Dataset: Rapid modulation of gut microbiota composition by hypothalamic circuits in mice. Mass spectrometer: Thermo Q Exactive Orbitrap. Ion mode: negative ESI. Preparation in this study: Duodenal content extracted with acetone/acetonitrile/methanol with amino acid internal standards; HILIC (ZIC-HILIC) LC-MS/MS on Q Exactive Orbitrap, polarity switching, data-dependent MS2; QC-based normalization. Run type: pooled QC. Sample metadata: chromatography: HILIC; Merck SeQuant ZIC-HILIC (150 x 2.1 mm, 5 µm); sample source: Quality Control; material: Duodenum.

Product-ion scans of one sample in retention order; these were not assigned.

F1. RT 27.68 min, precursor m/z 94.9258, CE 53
peak_mz	Relative intensity
62.6632	63
73.2366	60
77.5763	52
81.9461	62
91.9935	100

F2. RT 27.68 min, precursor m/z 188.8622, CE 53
peak_mz	Relative intensity
51.1001	16
61.9884	100
65.1049	22
65.4422	18
71.3664	19
76.3762	19
111.3135	25
142.8701	41

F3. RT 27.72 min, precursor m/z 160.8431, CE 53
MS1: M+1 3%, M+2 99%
peak_mz	Relative intensity
60.0861	3
60.8880	2
64.0039	2
91.9904	3
101.9906	2
145.9100	2
145.9791	2
160.8435	100

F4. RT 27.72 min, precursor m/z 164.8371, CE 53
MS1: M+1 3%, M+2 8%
peak_mz	Relative intensity
61.9882	7
65.9416	7
79.0576	7
85.8965	6
116.1257	7
164.8373	100

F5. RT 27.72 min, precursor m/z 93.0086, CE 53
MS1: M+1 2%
peak_mz	Relative intensity
54.0580	39
65.0145	100
93.0104	92

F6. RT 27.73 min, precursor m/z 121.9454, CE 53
peak_mz	Relative intensity
61.9884	100

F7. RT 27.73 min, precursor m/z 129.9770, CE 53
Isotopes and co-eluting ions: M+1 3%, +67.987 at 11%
peak_mz	Relative intensity
57.9687	4
61.9884	100
62.9524	5
65.2582	5
106.8123	5

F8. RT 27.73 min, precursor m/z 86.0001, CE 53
peak_mz	Relative intensity
59.7309	94
66.9152	100
67.1325	92
79.9104	95

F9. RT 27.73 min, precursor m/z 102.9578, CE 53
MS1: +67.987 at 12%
peak_mz	Relative intensity
51.1903	40
61.9885	61
84.5963	60
91.9906	100

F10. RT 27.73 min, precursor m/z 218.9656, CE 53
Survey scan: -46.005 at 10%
peak_mz	Relative intensity
57.3192	9
61.9883	100
68.9961	34
69.7798	11
79.8101	12
118.2285	12
154.9494	27
160.7090	11
164.5928	11
182.2689	11

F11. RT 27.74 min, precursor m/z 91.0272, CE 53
peak_mz	Relative intensity
52.1668	93
55.9281	86
56.1067	81
59.9152	96
70.2483	100

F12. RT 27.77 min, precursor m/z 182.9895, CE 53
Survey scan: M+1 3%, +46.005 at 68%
peak_mz	Relative intensity
68.9958	100
112.9871	26

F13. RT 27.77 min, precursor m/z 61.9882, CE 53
peak_mz	Relative intensity
61.9883	100

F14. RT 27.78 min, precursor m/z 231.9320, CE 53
peak_mz	Relative intensity
61.9883	100
99.9270	17
105.9867	4

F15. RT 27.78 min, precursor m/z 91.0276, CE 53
peak_mz	Relative intensity
56.7584	78
61.7055	76
67.8271	83
74.5634	78
74.6298	100
78.8443	88
80.1626	80
80.5431	77
88.6891	81

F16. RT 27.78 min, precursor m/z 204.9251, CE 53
peak_mz	Relative intensity
61.9883	100
91.9915	5
131.1584	5
195.1146	6

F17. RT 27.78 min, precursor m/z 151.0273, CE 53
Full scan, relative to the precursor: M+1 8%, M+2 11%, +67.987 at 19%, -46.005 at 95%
peak_mz	Relative intensity
65.8842	28
66.8977	30
108.0221	59
151.0279	100

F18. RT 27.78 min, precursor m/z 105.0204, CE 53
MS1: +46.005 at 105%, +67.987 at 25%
peak_mz	Relative intensity
59.0138	100
72.9069	32
72.9934	33
105.0206	57

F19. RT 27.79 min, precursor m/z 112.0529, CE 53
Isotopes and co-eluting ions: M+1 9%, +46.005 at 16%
peak_mz	Relative intensity
50.7666	13
59.4241	14
69.4210	17
78.5663	16
86.5170	16
90.4736	16
91.9904	17
112.0533	100

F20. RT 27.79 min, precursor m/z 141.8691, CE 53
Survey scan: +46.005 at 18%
peak_mz	Relative intensity
51.9280	47
60.9606	48
74.0096	48
91.9906	100
141.8697	65

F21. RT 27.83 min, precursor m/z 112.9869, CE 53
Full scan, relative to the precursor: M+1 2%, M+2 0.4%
peak_mz	Relative intensity
68.9958	100
112.9870	4

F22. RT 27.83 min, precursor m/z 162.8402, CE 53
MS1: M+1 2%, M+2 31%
peak_mz	Relative intensity
55.0690	2
56.9778	2
61.9883	37
91.9913	2
112.8851	2
162.8404	100

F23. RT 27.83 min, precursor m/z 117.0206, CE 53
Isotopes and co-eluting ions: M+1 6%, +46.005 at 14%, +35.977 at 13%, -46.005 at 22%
peak_mz	Relative intensity
55.9791	8
73.0297	100
91.9897	15
99.9267	35
117.0207	31

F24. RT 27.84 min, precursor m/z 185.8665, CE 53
peak_mz	Relative intensity
61.9883	100
91.9898	18
106.0174	10
139.8743	57
157.8846	33
179.8874	13

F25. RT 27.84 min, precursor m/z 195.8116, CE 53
peak_mz	Relative intensity
61.9885	43
85.9228	20
91.9927	34
160.8432	100
161.1860	21
195.8121	47

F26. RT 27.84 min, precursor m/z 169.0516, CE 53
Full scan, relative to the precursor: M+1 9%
peak_mz	Relative intensity
52.1403	67
84.4447	70
91.9909	100
96.1608	77
159.4330	76

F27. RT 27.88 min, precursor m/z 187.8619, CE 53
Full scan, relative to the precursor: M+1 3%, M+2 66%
peak_mz	Relative intensity
61.9884	100
141.8694	58
159.8800	40
187.8615	4

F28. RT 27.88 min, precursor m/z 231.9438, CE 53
peak_mz	Relative intensity
61.9883	100
99.9271	13

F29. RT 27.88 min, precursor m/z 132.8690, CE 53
peak_mz	Relative intensity
68.9958	100
71.0140	39
89.0251	12
91.9924	11
112.9871	19
115.0050	46
132.8690	74

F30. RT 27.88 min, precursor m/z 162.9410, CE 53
peak_mz	Relative intensity
61.9884	100
64.6407	5
68.6109	5
76.1879	4
86.5013	5
91.9920	6
113.6265	5

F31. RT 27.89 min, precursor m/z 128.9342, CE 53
peak_mz	Relative intensity
73.2425	22
84.9438	100
105.5826	23

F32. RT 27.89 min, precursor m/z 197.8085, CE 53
peak_mz	Relative intensity
61.9883	100
72.9123	13
75.9027	15
85.0979	15
124.8634	17
160.8440	28
162.8408	75
197.8085	35

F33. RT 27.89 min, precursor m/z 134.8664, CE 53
peak_mz	Relative intensity
65.0147	60
66.0099	16
78.1118	11
91.9930	15
92.0263	100
134.8670	90

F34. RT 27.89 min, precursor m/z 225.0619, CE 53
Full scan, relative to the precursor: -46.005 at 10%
peak_mz	Relative intensity
58.0601	32
61.9884	100
66.0469	33
78.9594	31
91.9921	40
102.0296	30
110.9097	30
114.9414	30
122.0167	28
198.7988	32

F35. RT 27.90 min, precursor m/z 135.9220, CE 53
peak_mz	Relative intensity
55.9666	13
61.9883	100
91.9905	17
102.1078	12
107.8977	11

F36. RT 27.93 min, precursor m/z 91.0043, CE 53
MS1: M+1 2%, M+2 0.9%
peak_mz	Relative intensity
78.5240	100
81.2237	88
86.2421	93

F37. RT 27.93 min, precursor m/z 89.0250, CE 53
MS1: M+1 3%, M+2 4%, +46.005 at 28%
peak_mz	Relative intensity
53.1496	2
56.4124	2
57.4491	2
67.6819	3
71.0139	4
74.3336	3
77.0287	3
89.0250	100

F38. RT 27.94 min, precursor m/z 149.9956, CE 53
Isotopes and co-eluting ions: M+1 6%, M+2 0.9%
peak_mz	Relative intensity
79.1388	33
91.9901	75
114.0620	43
149.9956	100

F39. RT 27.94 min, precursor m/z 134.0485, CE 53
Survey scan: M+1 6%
peak_mz	Relative intensity
91.9914	54
92.0264	20
107.0375	45
134.0490	100

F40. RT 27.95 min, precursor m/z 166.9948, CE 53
peak_mz	Relative intensity
62.9931	22
66.0465	29
66.9986	27
68.9960	100
110.9974	32
143.9770	28

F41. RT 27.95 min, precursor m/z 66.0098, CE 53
peak_mz	Relative intensity
52.8885	3
63.5477	3
66.0098	100

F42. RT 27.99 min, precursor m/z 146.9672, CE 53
peak_mz	Relative intensity
61.9884	100

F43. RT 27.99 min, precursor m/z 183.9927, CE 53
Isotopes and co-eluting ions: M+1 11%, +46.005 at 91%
peak_mz	Relative intensity
68.9959	100
69.9993	43
91.9937	5
112.9872	11
113.9902	22
170.2108	4

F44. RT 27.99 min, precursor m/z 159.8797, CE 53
peak_mz	Relative intensity
59.0008	19
61.9883	100
91.9901	50
141.8692	83
159.8796	79

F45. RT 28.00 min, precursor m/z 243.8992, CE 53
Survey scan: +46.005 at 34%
peak_mz	Relative intensity
54.2946	6
61.9883	100
66.4877	5
67.8850	6
72.4625	5
73.3033	6
86.8672	6

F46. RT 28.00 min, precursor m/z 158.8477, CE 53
peak_mz	Relative intensity
73.2494	34
85.0718	30
108.7221	32
116.5854	33
118.6786	38
120.8575	34
158.8478	100

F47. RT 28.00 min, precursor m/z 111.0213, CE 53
peak_mz	Relative intensity
51.9959	47
65.0541	41
69.0546	43
78.9595	67
91.9916	93
111.0215	100

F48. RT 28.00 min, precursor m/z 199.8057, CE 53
peak_mz	Relative intensity
61.9885	97
91.9892	67
98.8846	55
164.8367	100
176.9202	58

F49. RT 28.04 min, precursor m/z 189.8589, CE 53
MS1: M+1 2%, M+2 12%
peak_mz	Relative intensity
61.9884	100
143.8665	61
161.8772	42
189.8594	6

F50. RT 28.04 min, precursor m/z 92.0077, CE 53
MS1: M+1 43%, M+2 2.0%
peak_mz	Relative intensity
51.5506	80
59.6967	100
61.7147	83
62.2090	76
72.7526	93

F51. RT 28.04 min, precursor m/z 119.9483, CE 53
peak_mz	Relative intensity
61.9884	100

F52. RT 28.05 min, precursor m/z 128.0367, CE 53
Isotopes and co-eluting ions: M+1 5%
peak_mz	Relative intensity
128.0368	100

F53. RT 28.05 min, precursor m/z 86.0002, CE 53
peak_mz	Relative intensity
53.7493	9
78.4830	9
78.6952	10
86.0001	100

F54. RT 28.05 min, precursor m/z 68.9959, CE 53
peak_mz	Relative intensity
59.4781	100

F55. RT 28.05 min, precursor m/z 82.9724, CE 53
peak_mz	Relative intensity
51.2163	89
51.5198	83
55.3341	77
61.9629	92
74.8243	87
78.6947	100

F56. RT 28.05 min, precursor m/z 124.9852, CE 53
peak_mz	Relative intensity
54.3821	6
55.9003	5
59.1817	5
61.9884	100
68.5230	6
86.7164	6
96.5227	7
102.6564	6

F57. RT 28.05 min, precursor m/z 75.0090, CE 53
peak_mz	Relative intensity
52.7972	12
54.3487	13
55.4338	13
59.3774	13
60.3421	13
75.0090	100

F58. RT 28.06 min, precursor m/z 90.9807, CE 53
peak_mz	Relative intensity
52.1315	77
65.3834	82
68.6925	100
80.1604	84
83.9652	88

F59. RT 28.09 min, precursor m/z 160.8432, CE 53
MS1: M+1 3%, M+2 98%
peak_mz	Relative intensity
65.0832	2
105.1189	3
120.8865	3
160.8435	100

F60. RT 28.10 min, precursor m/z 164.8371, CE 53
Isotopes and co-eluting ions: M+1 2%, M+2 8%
peak_mz	Relative intensity
61.9884	13
112.0837	8
164.8374	100

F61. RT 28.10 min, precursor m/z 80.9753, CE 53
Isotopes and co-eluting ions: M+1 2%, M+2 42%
peak_mz	Relative intensity
51.2665	72
53.9062	89
65.6964	93
66.3301	81
70.5886	81
77.4305	100
79.2687	88

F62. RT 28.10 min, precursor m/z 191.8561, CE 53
peak_mz	Relative intensity
61.9883	100
91.9882	7
91.9934	9
94.9643	8
145.8638	54
163.8742	19

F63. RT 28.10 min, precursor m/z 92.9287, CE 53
peak_mz	Relative intensity
65.0145	64
73.0123	33
92.9287	100

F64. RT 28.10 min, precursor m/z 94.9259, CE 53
peak_mz	Relative intensity
52.2976	41
52.6889	37
53.2839	35
54.3547	34
56.6832	44
57.7219	38
75.7914	41
91.9913	100
94.9261	50

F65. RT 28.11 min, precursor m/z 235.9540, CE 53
peak_mz	Relative intensity
61.9884	100
77.9681	9
91.9903	15
157.8858	10
198.0255	9
200.0979	9

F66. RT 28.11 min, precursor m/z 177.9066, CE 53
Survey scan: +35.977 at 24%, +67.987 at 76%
peak_mz	Relative intensity
54.2047	13
57.4284	13
61.9883	100
91.9917	27
98.1692	18
107.3975	13
119.8304	15
173.6356	16

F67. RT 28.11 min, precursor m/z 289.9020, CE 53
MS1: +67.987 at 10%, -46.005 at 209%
peak_mz	Relative intensity
50.5351	10
61.9884	100
63.5750	13
63.6378	13
65.5736	13
75.6141	12
91.9896	25
135.3386	15
212.6718	15

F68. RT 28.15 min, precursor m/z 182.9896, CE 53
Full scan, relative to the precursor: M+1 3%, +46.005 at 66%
peak_mz	Relative intensity
68.9959	100
112.9870	26

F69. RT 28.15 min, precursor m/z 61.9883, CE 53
peak_mz	Relative intensity
61.9883	100

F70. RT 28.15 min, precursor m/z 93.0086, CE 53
peak_mz	Relative intensity
65.0146	90
65.9986	41
93.0104	100

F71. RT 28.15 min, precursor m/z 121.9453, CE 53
peak_mz	Relative intensity
61.9884	100
91.9900	4

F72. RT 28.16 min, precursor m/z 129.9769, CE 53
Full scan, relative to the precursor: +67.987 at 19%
peak_mz	Relative intensity
61.9883	100
95.7773	4
118.0748	5

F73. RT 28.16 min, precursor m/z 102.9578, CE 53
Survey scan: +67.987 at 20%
peak_mz	Relative intensity
50.5182	37
59.0428	36
60.9167	36
61.9884	100
77.8552	38
90.4679	36
92.3661	38
98.8189	43

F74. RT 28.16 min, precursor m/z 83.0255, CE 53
peak_mz	Relative intensity
51.0656	17
70.9165	15
71.0716	16
83.0255	100

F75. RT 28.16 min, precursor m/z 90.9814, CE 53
peak_mz	Relative intensity
58.9444	74
61.7433	77
66.7006	87
67.7266	100
80.6159	82
88.9326	98

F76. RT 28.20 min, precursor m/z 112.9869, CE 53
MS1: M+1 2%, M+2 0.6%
peak_mz	Relative intensity
68.9958	100
112.9872	4

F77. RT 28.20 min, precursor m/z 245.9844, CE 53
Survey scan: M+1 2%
peak_mz	Relative intensity
61.9883	100

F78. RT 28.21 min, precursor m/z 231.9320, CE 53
peak_mz	Relative intensity
61.9883	100
91.9898	6
99.9269	16

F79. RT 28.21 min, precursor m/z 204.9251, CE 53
peak_mz	Relative intensity
57.0101	5
61.6515	6
61.9884	100
78.7296	6
82.7217	4
95.7167	5
199.6166	6

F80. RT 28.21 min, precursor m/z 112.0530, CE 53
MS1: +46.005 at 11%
peak_mz	Relative intensity
49.9993	22
55.1820	26
58.2063	31
86.7156	53
112.0531	100

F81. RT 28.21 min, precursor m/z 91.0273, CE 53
peak_mz	Relative intensity
55.3637	83
63.8029	83
65.0927	82
88.2858	100

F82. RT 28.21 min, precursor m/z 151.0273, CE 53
peak_mz	Relative intensity
58.6324	35
69.3932	41
91.9371	46
93.3663	46
108.0221	48
151.0280	100

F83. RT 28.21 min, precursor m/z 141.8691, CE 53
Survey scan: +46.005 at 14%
peak_mz	Relative intensity
63.1978	49
76.9998	58
91.9904	100
98.3358	48

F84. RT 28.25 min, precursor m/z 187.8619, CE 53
peak_mz	Relative intensity
61.9883	100
141.8695	64
159.8800	39
187.8625	5

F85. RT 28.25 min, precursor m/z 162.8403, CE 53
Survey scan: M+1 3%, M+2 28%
peak_mz	Relative intensity
55.0111	2
61.9883	60
80.0748	3
91.9920	4
138.1534	3
162.8406	100

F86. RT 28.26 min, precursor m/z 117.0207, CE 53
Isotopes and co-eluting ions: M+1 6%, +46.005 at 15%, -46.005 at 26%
peak_mz	Relative intensity
57.9396	8
73.0297	100
91.9914	22
99.9266	48
113.1073	11
117.0208	18

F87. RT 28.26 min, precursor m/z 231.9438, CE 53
peak_mz	Relative intensity
61.9884	100
91.9926	5
99.9268	17

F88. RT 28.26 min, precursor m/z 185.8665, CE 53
peak_mz	Relative intensity
61.9885	100
64.0687	12
64.9572	12
70.9209	14
91.8603	13
139.8741	60
157.8844	50

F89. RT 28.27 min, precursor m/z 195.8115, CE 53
peak_mz	Relative intensity
56.9361	22
61.9884	38
92.0670	26
160.8435	100

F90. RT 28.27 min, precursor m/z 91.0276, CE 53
peak_mz	Relative intensity
50.7502	81
56.0760	92
61.2705	100
65.0218	98

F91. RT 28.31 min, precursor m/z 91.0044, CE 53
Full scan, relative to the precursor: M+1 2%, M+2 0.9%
peak_mz	Relative intensity
53.8093	84
55.2556	84
59.2548	100
66.4013	85
68.1222	83
69.1406	81
71.4955	87
73.1588	90

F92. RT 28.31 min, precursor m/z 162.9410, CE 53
peak_mz	Relative intensity
61.9883	100
89.6532	4
103.5139	4
138.6064	5
142.2890	4

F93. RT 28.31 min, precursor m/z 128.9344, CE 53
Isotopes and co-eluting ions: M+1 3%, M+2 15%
peak_mz	Relative intensity
84.9438	100
91.9912	32
98.0800	25
111.9292	27

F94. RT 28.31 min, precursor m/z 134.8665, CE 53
peak_mz	Relative intensity
61.0811	9
65.0146	42
66.0097	23
89.0253	11
92.0262	100
134.8671	77

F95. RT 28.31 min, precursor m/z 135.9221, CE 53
peak_mz	Relative intensity
61.9884	100
91.9927	22
123.1199	12

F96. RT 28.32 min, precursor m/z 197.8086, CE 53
peak_mz	Relative intensity
61.9884	100
91.9904	44
112.1213	26
120.1424	21
158.0292	21
160.8426	28
162.8401	82
181.0204	22
197.8088	26

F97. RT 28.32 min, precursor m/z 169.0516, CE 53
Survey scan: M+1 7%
peak_mz	Relative intensity
61.8982	46
61.9883	52
90.9124	50
91.9925	100
133.0044	54

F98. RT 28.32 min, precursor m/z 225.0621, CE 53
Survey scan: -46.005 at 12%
peak_mz	Relative intensity
51.2042	51
61.9880	55
68.3931	52
71.3044	54
85.1241	63
91.9913	100
108.4193	66
191.0162	57

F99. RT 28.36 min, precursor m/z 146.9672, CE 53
peak_mz	Relative intensity
61.9883	100

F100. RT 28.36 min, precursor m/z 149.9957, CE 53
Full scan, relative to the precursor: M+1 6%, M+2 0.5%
peak_mz	Relative intensity
58.0184	23
72.0889	25
106.0061	53
149.9965	100
